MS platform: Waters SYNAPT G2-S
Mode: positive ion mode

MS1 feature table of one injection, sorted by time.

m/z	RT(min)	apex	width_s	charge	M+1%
1068.594	22.69	3.6e2	5	-	-
862.591	22.69	7.4e2	3	-	-
906.629	22.69	5.3e2	3	-	-
791.558	22.69	4.8e2	5	-	-
660.481	22.69	3.7e2	5	-	-
515.513	22.69	3.9e2	1	-	-
936.518	22.70	6.8e2	10	-	-
571.433	22.71	5.9e2	14	-	-
980.553	22.71	4.2e2	3	-	-
686.159	22.75	5.1e2	6	-	-
700.524	22.76	5.5e2	6	-	-
286.298	22.76	4.4e2	3	-	-
759.182	22.77	7.3e2	5	-	-
964.667	22.77	4.1e2	8	-	-
499.028	22.77	3.6e2	5	-	-
906.634	22.79	5.4e2	2	1	54
862.590	22.79	5.0e2	1	-	-
1024.571	22.79	5.7e2	7	1	56
921.643	22.79	4.9e2	1	-	-
444.032	22.80	5.6e2	2	-	-
377.307	22.80	7.2e2	4	-	-
1024.562	22.80	5.5e2	2	-	-
465.355	22.80	4.9e2	9	-	-
834.193	22.81	3.8e2	2	1	62
438.356	22.81	5.9e2	7	-	-
443.312	22.81	4.9e2	4	-	-
848.473	22.81	3.7e2	2	-	-
980.547	22.81	6.5e2	1	-	-
819.591	22.81	4.7e2	1	-	-
832.199	22.81	4.3e2	4	-	-
230.237	22.82	3.6e2	4	-	-
751.463	22.82	3.6e2	3	-	-
746.516	22.82	6.2e2	2	-	-
920.638	22.82	5.1e2	3	-	-
791.548	22.85	3.9e2	1	-	-
421.331	22.85	7.1e2	6	-	-
497.035	22.85	4.0e2	3	-	-
643.485	22.85	3.9e2	8	-	-
659.482	22.86	5.6e2	5	-	-
892.502	22.86	4.5e2	4	-	-
834.581	22.86	4.4e2	6	1	58
937.521	22.86	3.9e2	5	-	-
759.176	22.86	3.9e2	2	-	-
446.031	22.86	5.1e2	4	-	-
687.516	22.88	6.5e2	5	-	-
981.548	22.89	3.7e2	3	1	38
686.172	22.89	4.0e2	1	-	-
499.032	22.89	6.5e2	3	-	-
862.609	22.89	5.1e2	2	-	-
515.513	22.89	4.5e2	3	-	-
312.348	22.89	4.4e2	2	-	-
906.621	22.90	4.6e2	7	-	-
388.375	22.90	7.3e2	14	-	-
876.624	22.90	6.6e2	3	-	-
615.454	22.90	5.5e2	9	-	-
920.635	22.90	4.8e2	3	-	-
732.529	22.90	3.6e2	3	-	-
421.332	22.91	4.9e2	5	-	-
964.674	22.91	3.7e2	1	-	-
834.588	22.91	4.0e2	5	-	-
819.582	22.92	6.4e2	6	-	-
760.191	22.92	3.7e2	3	-	-
659.481	22.92	5.9e2	7	-	-
703.504	22.92	5.7e2	8	-	-
877.622	22.92	4.7e2	5	1	48
642.487	22.92	6.8e2	5	-	-
403.391	22.92	3.7e2	3	-	-
702.509	22.95	7.2e2	2	-	-
810.516	22.95	3.6e2	2	-	-
920.642	22.95	5.7e2	5	-	-
656.502	22.96	5.6e2	7	1	62
612.468	22.99	3.6e2	4	-	-
834.600	22.99	3.7e2	3	-	-
656.494	23.00	6.6e2	6	1	52
834.198	23.00	4.4e2	4	1	41
687.166	23.00	4.0e2	7	-	-
242.274	23.01	7.2e2	2	-	-
497.035	23.01	3.5e2	4	-	-
482.384	23.02	6.4e2	2	-	-
487.483	23.02	4.2e2	13	-	-
515.517	23.02	3.9e2	1	-	-
306.293	23.02	3.9e2	4	-	-
947.239	23.02	3.7e2	4	-	-
377.309	23.02	3.6e2	2	-	-
936.521	23.02	5.1e2	20	-	-
790.572	23.02	4.1e2	7	-	-
687.515	23.02	6.6e2	3	-	-
833.200	23.02	4.4e2	5	-	-
834.593	23.02	3.6e2	3	-	-
746.554	23.03	4.5e2	6	-	-
268.288	23.03	4.5e2	2	-	-
612.476	23.03	3.6e2	3	-	-
832.207	23.03	4.8e2	1	-	-
920.632	23.03	4.5e2	1	-	-
610.153	23.06	4.9e2	12	-	-
658.469	23.06	6.2e2	2	-	-
906.608	23.06	6.0e2	1	-	-
388.380	23.06	4.8e2	3	-	-
775.565	23.06	4.8e2	4	-	-
571.436	23.07	4.0e2	1	-	-
